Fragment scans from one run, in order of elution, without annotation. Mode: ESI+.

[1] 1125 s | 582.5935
20-100%: [184.0735, 281.2967, 299.3058, 537.5360]
5-20%: [280.2634, 281.2675, 282.2806]
0-5%: [338.8908, 519.4996]

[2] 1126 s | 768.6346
20-100%: [184.0735, 239.0553, 257.0658, 337.2010, 369.1915]
5-20%: [71.0798, 71.0840, 104.1077, 221.0455, 319.1918]

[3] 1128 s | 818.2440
20-100%: [91.0581, 167.0556, 184.0736, 239.0952, 534.9711, 608.9924, 623.0406]
5-20%: [299.0620, 355.0712, 711.1744]

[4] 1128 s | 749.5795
20-100%: [71.0421, 87.0924, 184.0739, 606.5415, 749.5762]
5-20%: [282.0019, 335.1884, 378.2278, 407.0335, 723.7631]

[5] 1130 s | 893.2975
20-100%: [70.9341, 184.0737, 351.1071, 355.0704, 356.0697]
5-20%: [70.9297, 185.0771, 299.0613, 352.1108, 371.1008]

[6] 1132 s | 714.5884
20-100%: [71.0175, 184.0736, 213.1124, 237.0804, 441.3217, 469.3517, 523.4757, 679.5505]
5-20%: [455.3369, 537.9734]

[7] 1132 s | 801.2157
20-100%: [91.0580, 167.0555, 184.0736, 239.0952, 534.9708, 549.0216, 623.0419]
5-20%: [149.0450, 418.9949, 460.9497]

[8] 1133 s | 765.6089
20-100%: [184.0736, 186.0787]
5-20%: [102.0919, 185.0776, 609.4028]
0-5%: [162.9169, 376.2503, 434.4741, 553.0222, 621.6343]

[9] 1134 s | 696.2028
20-100%: [184.0742, 239.0954, 355.0688, 359.0279, 429.0889]
5-20%: [225.0431, 341.0194, 348.8369, 441.0889, 623.3798]

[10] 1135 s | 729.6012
20-100%: [59.0613, 184.0738, 339.2889, 340.2915, 711.5638]
5-20%: [60.0818, 390.2748, 391.2788, 456.3425, 631.5621]

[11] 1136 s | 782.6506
20-100%: [184.0735, 253.0709, 254.0742]
5-20%: [185.0780, 209.0815, 255.0764, 264.0400, 271.0816, 272.0845, 384.2105]

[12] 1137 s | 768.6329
20-100%: [239.0554, 253.0711, 257.0659, 337.2012, 369.1916]
5-20%: [184.0737, 221.0450, 351.1798, 355.2098, 481.3166]

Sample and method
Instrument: Q Exactive
Run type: standard
Material: lipid standard mix
Study: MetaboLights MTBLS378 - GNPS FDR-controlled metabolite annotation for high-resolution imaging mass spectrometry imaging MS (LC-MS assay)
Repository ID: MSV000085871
